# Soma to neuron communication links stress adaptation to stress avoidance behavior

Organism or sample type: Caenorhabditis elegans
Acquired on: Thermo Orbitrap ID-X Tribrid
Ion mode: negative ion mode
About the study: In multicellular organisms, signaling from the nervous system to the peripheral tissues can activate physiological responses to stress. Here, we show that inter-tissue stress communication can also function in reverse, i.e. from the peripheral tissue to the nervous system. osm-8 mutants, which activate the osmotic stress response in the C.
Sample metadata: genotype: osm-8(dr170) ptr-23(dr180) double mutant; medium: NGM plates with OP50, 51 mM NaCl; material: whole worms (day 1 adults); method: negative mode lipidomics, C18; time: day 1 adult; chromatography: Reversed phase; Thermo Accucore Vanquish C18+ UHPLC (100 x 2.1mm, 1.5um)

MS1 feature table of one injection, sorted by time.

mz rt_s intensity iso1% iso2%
258.1063 1149 5.0e4 - -
271.9403 1149 4.4e4 - -
711.6252 1150 3.1e5 57 -
684.6061 1150 9.7e4 - -
808.6125 1150 8.7e4 - -
547.2759 1150 5.8e4 - -
853.6942 1150 4.7e4 - -
529.3016 1150 4.7e4 - -
760.4860 1152 1.6e5 84 -
854.6632 1152 1.5e5 56 -
746.6431 1152 1.3e5 - -
964.7726 1152 1.3e5 - -
991.7918 1153 5.5e4 - -
992.7676 1155 6.7e4 67 -
1008.7975 1156 1.5e5 67 -
954.7517 1156 1.2e5 62 -
1042.7835 1156 7.4e4 56 -
773.4938 1158 2.5e5 108 -
982.7826 1158 2.1e5 57 -
313.0785 1158 1.6e5 - -
966.7879 1161 1.6e5 66 -
353.1603 1161 4.9e4 - -
1006.7831 1163 3.0e5 62 -
834.6797 1163 2.4e5 51 -
814.6922 1163 2.1e5 - -
980.7674 1164 1.7e5 74 -
931.7597 1164 6.7e4 - -
367.0384 1164 4.9e4 - -
868.6789 1166 8.1e4 - -
325.3111 1166 4.3e4 - -
466.3104 1167 1.1e5 - -
1018.7826 1167 7.9e4 72 -
1497.9798 1167 5.3e4 115 -
355.2123 1167 5.2e4 - -
740.6771 1169 3.5e5 59 -
365.2670 1169 1.9e5 - -
978.7884 1169 1.1e5 66 -
952.7729 1169 9.5e4 - -
680.6558 1170 9.0e4 - -
954.7874 1170 8.2e4 - -
725.6410 1172 1.8e5 - -
842.6634 1172 1.1e5 65 -
471.2597 1172 5.5e4 - -
313.0784 1173 1.8e5 - -
787.6775 1173 1.5e5 - -
761.4936 1173 1.3e5 85 -
285.0355 1173 4.3e4 - -
980.8033 1175 1.4e5 61 -
945.7752 1175 5.3e4 - -
383.2073 1175 4.6e4 - -
955.7914 1176 4.4e4 - -
992.8038 1178 1.5e5 - -
723.6142 1178 8.8e4 74 -
957.7727 1178 4.5e4 - -
774.5015 1179 1.3e5 116 -
385.2593 1179 7.0e4 - -
968.7672 1181 1.5e5 66 39
583.5126 1181 1.4e5 44 -
1022.8132 1181 1.1e5 77 -
766.6924 1181 1.0e5 - -
856.6789 1182 2.8e5 44 -
493.4987 1184 2.6e5 28 -
798.7185 1184 1.7e5 74 -
1044.7987 1184 1.0e5 75 -
993.8072 1184 9.8e4 - -
515.2860 1184 4.7e4 - -
313.0784 1185 2.0e5 - -
295.2278 1185 5.9e4 - -
943.7592 1185 5.7e4 - -
623.5729 1185 5.6e4 - -
727.6564 1185 5.5e4 - -
950.4310 1187 3.2e5 53 -
754.6923 1187 2.1e5 - -
1020.7985 1187 1.3e5 85 -
385.3140 1187 9.8e4 - -
737.6298 1187 9.6e4 - -
1090.8023 1187 7.6e4 - -
270.2518 1187 5.3e4 - -
447.2702 1187 4.3e4 - -
257.2121 1187 4.2e4 - -
768.7080 1190 2.6e5 56 -
994.8183 1191 1.4e5 70 -
981.8070 1191 8.8e4 - -
870.6946 1191 7.8e4 64 -
366.2704 1191 4.5e4 - -
371.2436 1193 4.5e4 - -
1006.8190 1196 1.2e5 - -
959.7903 1196 6.8e4 - -
297.0470 1196 5.8e4 - -
931.7595 1196 4.4e4 - -
996.7983 1198 3.4e5 67 19
798.7184 1198 1.4e5 - -
982.8175 1198 1.2e5 60 -
311.2954 1198 1.0e5 - -
971.7876 1198 6.3e4 - -
777.5910 1198 5.4e4 - -
970.7817 1198 4.9e4 - -
325.1842 1198 4.2e4 - -
782.7238 1199 1.1e5 - -
978.7872 1199 9.4e4 - -
1034.8143 1201 9.2e4 78 -
1008.8341 1202 1.3e5 81 -
283.2561 1202 6.9e4 - -
980.8038 1204 1.6e5 - -
1016.8033 1205 1.7e5 63 -
701.5936 1205 8.3e4 - -
657.5311 1207 7.3e4 - -
966.7880 1207 7.2e4 59 -
468.2814 1207 7.0e4 - -
283.2737 1207 6.4e4 - -
996.8333 1208 3.2e5 64 -
507.5143 1208 2.6e5 - -
521.5299 1208 7.8e4 51 -
968.8031 1211 1.0e5 64 -
283.2541 1211 5.1e4 - -
418.3253 1211 4.8e4 - -
297.2797 1213 1.1e5 - -
257.1756 1213 7.0e4 - -
429.3039 1213 4.6e4 - -
633.6551 1213 4.2e4 - -
995.8224 1214 3.4e5 - -
1018.8192 1214 2.0e5 70 -
258.0230 1214 6.2e4 - -
974.7074 1214 4.7e4 - -
403.3063 1214 4.5e4 - -
940.5160 1216 3.1e5 58 -
611.5435 1216 2.6e5 - -
978.4621 1216 1.9e5 - -
752.7130 1216 1.5e5 43 -
391.2884 1216 8.5e4 - -
1036.8292 1216 7.9e4 73 -
299.2016 1216 7.1e4 - -
473.2177 1216 4.5e4 - -
505.2288 1216 4.4e4 - -
369.2828 1217 1.2e5 33 -
341.2694 1217 4.7e4 - -
347.2629 1217 4.3e4 - -
1006.8183 1219 1.3e5 79 -
299.2590 1219 6.9e4 - -
538.3489 1219 4.7e4 - -
982.8187 1220 2.6e5 73 21
907.7381 1220 6.0e4 - -
535.5457 1220 4.9e4 - -
313.0783 1222 1.6e5 - -
950.7072 1222 6.5e4 - -
1008.8346 1223 3.3e5 70 26
1020.8334 1223 7.5e4 68 -
290.9687 1225 1.9e5 - -
955.7803 1225 6.4e4 - -
537.3465 1226 1.1e5 - -
1024.8289 1226 7.9e4 77 -
964.7233 1226 5.7e4 - -
314.0098 1228 5.9e4 - -
389.2913 1230 9.5e4 - -
1022.8494 1230 9.2e4 51 -
685.5623 1230 7.7e4 - -
463.3455 1230 4.8e4 - -
926.7076 1230 4.5e4 - -
283.2744 1231 5.5e4 - -
1008.8350 1234 1.6e5 88 -
283.2558 1234 6.0e4 - -
549.5612 1234 4.8e4 - -
775.6120 1235 1.8e5 - -
1063.8740 1235 1.6e5 - -
463.3278 1237 1.2e5 - -
1010.8491 1238 1.0e5 54 -
952.7237 1238 7.4e4 - -
467.3027 1239 6.3e4 - -
399.3296 1240 5.1e4 - -
932.8277 1241 1.4e5 77 31
776.6148 1241 1.2e5 - -
983.8118 1241 9.8e4 70 30
937.7705 1247 3.7e5 64 22
946.8429 1247 6.4e4 49 -
283.2560 1250 5.1e4 - -
937.5372 1250 5.2e4 - -
283.2740 1250 4.5e4 - -
916.8324 1251 8.0e4 65 -
977.7799 1252 4.9e4 80 -
927.7645 1253 5.0e4 70 -
960.8584 1255 9.4e4 65 26
263.9398 1255 5.9e4 - -
930.8485 1255 4.2e4 80 -
1011.8433 1256 4.5e4 61 -
901.7489 1258 7.7e4 62 -
915.7644 1262 9.4e4 64 27
288.0045 1263 4.3e4 - -
903.7645 1266 4.4e4 77 -
917.7805 1269 4.9e4 68 -
929.7802 1270 9.1e4 85 -
287.9839 1271 4.6e4 - -
943.7955 1273 1.2e5 76 28
368.2415 1274 4.3e4 - -
990.6255 1275 2.7e5 57 14
957.8110 1276 8.5e4 60 25
931.7961 1277 6.9e4 63 21
287.9902 1278 1.5e5 - -
350.0095 1279 1.9e5 10 -
286.0360 1279 6.9e4 - -
945.8110 1279 5.0e4 52 21
287.9835 1279 5.2e4 - -
285.9997 1281 3.1e5 - -
305.9867 1281 7.1e4 - -
294.1789 1282 8.4e4 - -
971.8268 1283 7.2e4 88 28
283.2553 1283 4.7e4 - -
310.2022 1283 2.1e5 - -
289.0342 1283 8.5e4 - -
289.9925 1284 1.7e5 - -
974.8016 1284 4.4e4 75 -
283.2559 1284 4.2e4 - -
289.9981 1284 1.5e5 - -
1018.6567 1284 1.4e5 52 14
287.9834 1285 5.3e4 - -
288.0045 1286 4.8e4 - -
959.8267 1287 4.4e4 83 -
341.1454 1288 4.6e4 - -
311.2055 1289 4.5e4 - -
283.2537 1289 4.2e4 - -
288.9979 1290 3.2e5 - -
250.1447 1291 4.7e4 - -
265.9467 1291 8.8e4 - -
311.1863 1292 1.3e5 - -
353.1964 1292 6.4e4 - -
287.9838 1293 4.5e4 - -
1046.6887 1294 7.1e4 64 -
255.2364 1295 5.9e4 - -
1194.0112 1295 4.7e4 - -
283.2541 1296 6.0e4 20 -
990.8329 1296 5.9e4 79 -
263.9496 1297 2.1e5 - -
283.2559 1298 6.0e4 - -
301.9734 1298 4.7e4 - -
290.9686 1300 3.4e5 6 -
283.2723 1300 6.2e4 - -
255.2400 1300 4.4e4 - -
283.2560 1301 4.9e4 - -
1223.0458 1302 1.0e5 42 -
1004.8488 1302 4.5e4 - -
292.1917 1302 1.1e5 - -
432.9532 1302 8.9e4 - -
1222.0423 1305 1.1e5 - -
346.2595 1305 1.7e5 - -
372.9715 1305 6.8e4 - -
1018.8640 1307 4.6e4 98 36
341.9656 1308 1.2e5 - -
417.3218 1310 1.5e5 - -
347.2629 1310 4.9e4 - -
1280.1218 1310 4.7e4 85 66
1307.1388 1311 8.0e4 110 65
1304.1662 1311 9.7e4 98 52
285.2711 1312 1.3e5 - -
507.3539 1312 1.2e5 - -
299.2015 1312 1.1e5 - -
1250.0735 1312 1.0e5 93 -
283.2732 1312 6.4e4 - -
474.9638 1313 5.9e4 - -
283.2544 1314 5.3e4 - -
1252.0802 1314 4.3e4 - -
391.3146 1316 6.9e4 - -
277.1807 1316 1.7e5 - -
473.2177 1318 5.0e4 - -
369.2827 1319 8.1e4 - -
391.3056 1320 9.2e4 - -
1278.1046 1321 4.3e4 87 50
255.2364 1322 5.9e4 - -
283.2550 1323 5.6e4 - -
283.2550 1326 6.1e4 - -
399.3296 1326 4.6e4 24 -
292.0249 1328 6.3e4 - -
283.2738 1332 6.5e4 - -
275.1651 1334 4.7e4 - -
283.2550 1337 5.8e4 - -
418.3252 1337 4.7e4 - -
265.1479 1338 6.6e4 - -
311.1685 1344 5.8e4 - -
283.2545 1345 6.1e4 - -
283.2547 1345 4.8e4 - -
255.1536 1351 4.3e4 - -
255.2403 1352 4.6e4 - -
288.0025 1352 4.2e4 - -
283.2549 1356 5.9e4 - -
257.9471 1356 4.7e4 - -
283.2745 1358 5.8e4 - -
283.2555 1368 5.2e4 - -
297.9891 1373 5.4e4 - -
283.2547 1375 5.1e4 - -
325.1842 1387 5.8e4 - -
451.3246 1388 1.1e5 - -
283.2603 1388 1.0e5 - -
283.2545 1388 5.0e4 - -
283.2561 1393 6.0e4 - -
435.3144 1396 4.2e4 - -
283.2603 1396 1.0e5 - -
683.1006 1396 7.6e4 - -
283.2550 1401 4.8e4 - -
283.2603 1403 1.0e5 - -
283.2547 1406 5.5e4 - -
387.9556 1412 5.4e4 - -
283.2602 1415 9.9e4 - -
613.5592 1419 5.4e4 - -
283.2549 1423 5.4e4 - -
283.2737 1429 4.5e4 - -
283.2547 1429 4.5e4 - -
283.2550 1439 4.5e4 - -
283.2559 1446 4.2e4 - -
283.2734 1447 4.4e4 - -
255.2364 1447 4.6e4 - -
283.2741 1451 4.3e4 - -
463.3456 1453 7.6e4 - -
265.0481 1453 1.5e5 - -
283.2543 1457 4.2e4 - -
366.2703 1457 7.2e4 - -
283.2560 1460 4.2e4 - -
283.2539 1463 4.2e4 - -
283.2551 1471 4.9e4 - -
283.2546 1482 4.5e4 - -
283.2603 1486 9.3e4 - -
283.2557 1489 4.6e4 - -
337.2359 1497 1.7e5 - -
283.2559 1515 4.5e4 - -
452.0159 1518 5.7e4 - -
255.2363 1520 4.5e4 - -
419.2387 1521 7.0e4 - -
283.2560 1522 4.5e4 - -
283.2559 1525 4.2e4 - -
283.2603 1530 7.1e4 - -
283.2559 1532 4.5e4 - -
283.2556 1538 4.5e4 - -
392.9748 1544 5.7e4 - -
390.0003 1551 1.6e5 - -
447.2700 1552 1.0e5 - -
280.9785 1552 9.2e4 - -
365.2670 1552 3.0e5 - -
283.2549 1552 4.2e4 - -
474.9778 1553 4.9e4 - -
365.9558 1555 6.1e4 - -
529.2733 1555 4.5e4 - -
367.0384 1556 2.0e5 - -
283.2557 1557 4.5e4 - -
362.9813 1559 9.6e4 - -
307.9975 1566 1.1e5 - -
285.0355 1566 1.6e5 - -
447.9589 1569 4.5e4 - -
449.0415 1579 1.5e5 - -
255.0485 1579 6.6e4 - -
472.0034 1580 1.5e5 - -
369.9970 1580 1.4e5 - -
537.0164 1580 1.4e5 - -
455.0133 1580 1.3e5 - -
531.0446 1580 1.0e5 23 -
619.0193 1580 9.2e4 - -
636.0095 1580 8.7e4 - -
613.0477 1580 7.6e4 - -
701.0222 1580 7.3e4 - -
444.9844 1580 6.7e4 - -
294.9868 1580 6.3e4 - -
319.0022 1580 6.0e4 - -
718.0131 1580 5.7e4 - -
526.9878 1580 5.7e4 - -
473.2749 1580 5.3e4 - -
563.9856 1580 5.2e4 - -
253.1445 1580 5.1e4 - -
797.0407 1581 2.7e5 - -
291.0073 1581 2.2e5 - -
373.0102 1581 2.2e5 - -
317.9766 1581 2.0e5 - -
481.9822 1581 1.9e5 - -
398.9817 1581 1.7e5 - -
480.9847 1581 1.6e5 - -
407.1919 1581 1.5e5 19 -
839.0288 1581 1.5e5 - -
316.9788 1581 1.5e5 - -
399.9792 1581 1.4e5 - -
391.1971 1581 1.4e5 - -
299.0060 1581 1.2e5 - -
554.0066 1581 1.1e5 - -
449.2389 1581 1.0e5 - -
395.1920 1581 1.0e5 - -
463.0121 1581 9.8e4 - -
402.9999 1581 9.5e4 - -
567.0061 1581 9.1e4 - -
465.2338 1581 8.9e4 - -
350.1606 1581 8.9e4 - -
485.0029 1581 8.8e4 - -
381.0089 1581 8.7e4 - -
403.0208 1581 8.5e4 - -
321.0178 1581 8.4e4 - -
562.9879 1581 8.0e4 - -
491.2496 1581 7.7e4 - -
485.0239 1581 7.7e4 - -
453.2339 1581 7.6e4 - -
463.2182 1581 7.5e4 - -
405.2127 1581 7.4e4 - -
371.2073 1581 7.4e4 - -
649.0091 1581 7.4e4 - -
567.0271 1581 7.1e4 - -
475.2545 1581 6.8e4 - -
505.2652 1581 6.3e4 - -
459.2233 1581 6.2e4 - -
